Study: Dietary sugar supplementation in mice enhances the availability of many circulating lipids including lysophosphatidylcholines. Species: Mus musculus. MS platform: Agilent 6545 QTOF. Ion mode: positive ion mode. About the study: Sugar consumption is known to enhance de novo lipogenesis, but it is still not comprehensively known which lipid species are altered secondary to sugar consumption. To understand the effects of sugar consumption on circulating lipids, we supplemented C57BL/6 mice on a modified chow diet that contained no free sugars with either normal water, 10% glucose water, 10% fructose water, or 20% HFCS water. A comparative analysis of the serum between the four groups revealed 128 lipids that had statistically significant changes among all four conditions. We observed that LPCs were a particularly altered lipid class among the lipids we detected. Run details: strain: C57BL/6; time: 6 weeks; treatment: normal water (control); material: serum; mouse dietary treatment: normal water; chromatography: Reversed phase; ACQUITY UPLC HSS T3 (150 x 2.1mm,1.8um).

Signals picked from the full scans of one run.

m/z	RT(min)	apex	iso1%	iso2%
794.1	16.19	6.1e2	-	-
980.5	16.21	1.1e3	59	-
1195.8	16.21	6.7e2	-	-
1586.1	16.21	6.2e2	114	-
1195.3	16.21	3.3e2	-	-
805.1	16.22	1.9e3	-	-
385.3	16.22	7.0e2	-	-
1196.3	16.22	4.5e2	-	-
1002.5	16.23	8.5e2	-	-
862.5	16.23	7.1e2	56	-
940.5	16.23	3.6e2	72	-
818.1	16.24	3.7e2	-	-
890.5	16.25	9.7e2	-	-
817.6	16.25	5.9e2	-	-
1003.5	16.27	4.3e2	-	-
885.5	16.28	1.4e3	43	-
880.6	16.28	1.2e3	50	-
863.6	16.28	9.5e2	62	-
220.9	16.28	5.5e2	-	-
847.5	16.28	4.9e2	-	-
603.5	16.29	1.7e3	52	-
332.3	16.29	7.2e2	-	-
915.5	16.29	4.5e2	-	-
242.9	16.29	3.6e2	-	-
908.5	16.29	3.0e2	-	-
898.6	16.29	5.7e2	62	-
705.6	16.29	3.9e2	-	-
846.5	16.30	5.9e2	-	-
660.5	16.30	3.8e2	-	-
842.6	16.30	3.3e2	-	-
704.5	16.30	3.2e2	-	-
793.1	16.31	1.1e3	-	-
820.6	16.32	1.3e3	-	-
790.5	16.32	7.6e2	-	-
1562.1	16.32	5.8e2	103	-
806.1	16.32	5.7e2	-	-
1565.1	16.32	4.0e2	-	-
917.5	16.32	3.9e2	-	-
522.6	16.33	6.2e2	-	-
1171.3	16.33	4.0e2	-	-
1184.8	16.34	6.3e2	-	-
1171.8	16.34	6.3e2	-	-
1172.3	16.34	5.8e2	-	-
1184.3	16.34	5.5e2	-	-
748.5	16.34	5.3e2	-	-
794.6	16.34	4.0e2	-	-
716.4	16.34	3.3e2	-	-
832.6	16.34	1.2e3	-	-
723.6	16.34	1.1e3	-	-
722.5	16.34	5.8e2	-	-
1588.1	16.34	3.9e2	89	-
1269.3	16.34	3.4e2	-	-
1541.1	16.35	1.4e3	42	-
770.6	16.35	1.0e3	-	-
958.5	16.35	3.2e2	-	-
1480.1	16.36	8.1e2	71	-
1193.8	16.36	6.7e2	-	-
1563.6	16.36	3.3e2	-	-
1551.1	16.36	2.9e2	-	-
770.1	16.37	2.1e3	-	-
1566.1	16.37	8.3e2	97	-
1148.8	16.37	7.3e2	-	-
682.6	16.37	5.6e2	-	-
1185.3	16.37	5.3e2	-	-
1573.1	16.37	2.9e2	-	-
1190.3	16.37	2.8e2	-	-
184.1	16.38	1.5e3	-	-
778.0	16.38	4.3e2	-	-
1248.3	16.38	3.1e2	-	-
1606.1	16.38	2.9e2	106	-
1149.3	16.39	6.1e2	-	-
811.6	16.39	5.5e2	-	-
1247.8	16.39	4.4e2	-	-
777.5	16.39	4.0e2	-	-
1188.8	16.39	3.9e2	88	-
702.6	16.39	3.6e2	-	-
1527.6	16.39	3.4e2	-	-
1572.6	16.39	3.2e2	-	-
1538.6	16.39	1.7e3	63	-
798.5	16.39	8.3e2	-	-
1259.3	16.39	6.0e2	-	-
1193.3	16.39	5.2e2	116	-
1148.3	16.39	5.0e2	-	-
1258.3	16.39	4.1e2	-	-
1581.1	16.39	3.2e2	-	-
957.5	16.40	1.1e3	-	-
1258.8	16.40	6.3e2	-	-
771.1	16.40	4.5e2	-	-
979.5	16.41	5.5e2	-	-
1149.8	16.41	4.4e2	-	-
1270.3	16.41	4.0e2	-	-
1581.6	16.41	3.5e2	-	-
850.5	16.42	6.9e2	-	-
1202.3	16.42	5.3e2	-	-
1201.8	16.42	5.3e2	74	-
879.5	16.42	5.0e2	-	-
1269.8	16.42	4.1e2	-	-
839.5	16.43	6.5e2	-	-
1189.3	16.43	4.2e2	-	-
867.5	16.43	3.8e2	-	-
1428.9	16.43	3.6e2	-	-
891.0	16.43	4.3e2	-	-
842.5	16.43	3.2e2	-	-
1451.8	16.43	3.0e2	-	-
880.0	16.44	4.6e2	-	-
1000.5	16.46	6.2e2	63	-
1450.8	16.47	3.5e2	-	-
1429.9	16.47	3.4e2	-	-
978.5	16.48	1.2e3	-	-
838.5	16.48	1.2e3	-	-
916.5	16.48	6.5e2	-	-
332.3	16.51	4.9e2	-	-
764.6	16.53	3.6e2	-	-
874.6	16.53	1.1e3	46	-
1543.2	16.53	4.0e2	-	-
678.6	16.55	1.3e3	-	-
842.6	16.55	4.2e2	-	-
802.6	16.56	7.6e2	47	-
1172.8	16.56	4.9e2	-	-
893.5	16.56	3.7e2	-	-
1185.3	16.56	3.6e2	-	-
599.5	16.56	3.5e2	-	-
864.5	16.57	6.6e2	-	-
824.6	16.57	5.1e2	62	-
764.6	16.57	4.8e2	-	-
1173.3	16.57	4.3e2	-	-
746.5	16.57	3.1e2	-	-
794.1	16.58	1.0e3	-	-
891.5	16.58	9.6e2	87	-
812.6	16.58	7.0e2	57	-
982.5	16.58	5.1e2	-	-
339.3	16.58	4.3e2	-	-
732.5	16.58	3.5e2	-	-
832.6	16.58	1.7e3	-	-
828.6	16.58	1.5e3	-	-
842.6	16.58	1.5e3	49	21
673.6	16.58	1.1e3	58	-
748.6	16.58	9.5e2	61	-
502.4	16.58	4.5e2	-	-
795.6	16.58	4.4e2	-	-
1004.5	16.58	4.4e2	-	-
698.6	16.59	2.0e3	57	19
280.3	16.59	1.1e3	-	-
817.6	16.59	8.8e2	-	-
854.6	16.59	3.8e2	-	-
257.1	16.59	3.0e2	-	-
159.0	16.60	8.9e2	-	-
720.6	16.60	6.7e2	53	-
394.4	16.60	5.0e2	-	-
857.6	16.60	4.1e2	-	-
619.4	16.61	1.3e3	-	-
748.6	16.61	1.1e3	61	-
625.6	16.61	8.0e2	-	-
641.5	16.61	6.6e2	59	-
847.6	16.61	5.9e2	-	-
838.6	16.61	4.9e2	-	-
933.5	16.61	3.9e2	-	-
774.4	16.61	3.2e2	-	-
816.6	16.62	2.0e3	-	-
1480.9	16.62	2.0e3	82	-
1502.9	16.62	1.9e3	85	-
177.0	16.62	1.6e3	-	-
409.3	16.62	1.5e3	38	-
890.6	16.62	1.5e3	38	-
338.3	16.62	1.2e3	-	-
199.0	16.62	1.1e3	-	-
582.5	16.62	7.5e2	49	-
479.4	16.62	5.4e2	-	-
732.6	16.62	5.1e2	-	-
386.4	16.62	4.5e2	-	-
756.6	16.62	3.9e2	-	-
558.5	16.62	3.2e2	-	-
829.6	16.63	9.4e2	-	-
846.6	16.63	6.7e2	53	-
856.6	16.63	6.4e2	-	-
744.6	16.63	3.1e2	-	-
625.6	16.63	6.1e2	-	-
778.5	16.63	4.8e2	-	-
773.9	16.63	3.6e2	-	-
818.6	16.64	1.1e3	52	-
385.3	16.64	4.5e2	-	-
936.6	16.64	3.7e2	-	-
750.5	16.64	3.5e2	-	-
730.6	16.64	3.4e2	-	-
220.9	16.66	8.7e2	-	-
161.1	16.66	5.3e2	-	-
202.9	16.66	2.9e2	-	-
256.3	16.67	1.5e3	-	-
788.5	16.67	8.9e2	53	-
846.5	16.67	8.2e2	-	-
1454.9	16.67	6.8e2	75	-
383.3	16.67	6.5e2	-	-
596.5	16.67	6.4e2	-	-
666.6	16.67	5.1e2	-	-
1476.9	16.67	5.1e2	85	-
738.5	16.68	7.7e2	52	-
915.5	16.68	4.6e2	71	-
569.5	16.68	3.2e2	-	-
575.5	16.69	4.2e2	-	-
746.6	16.70	1.4e3	43	-
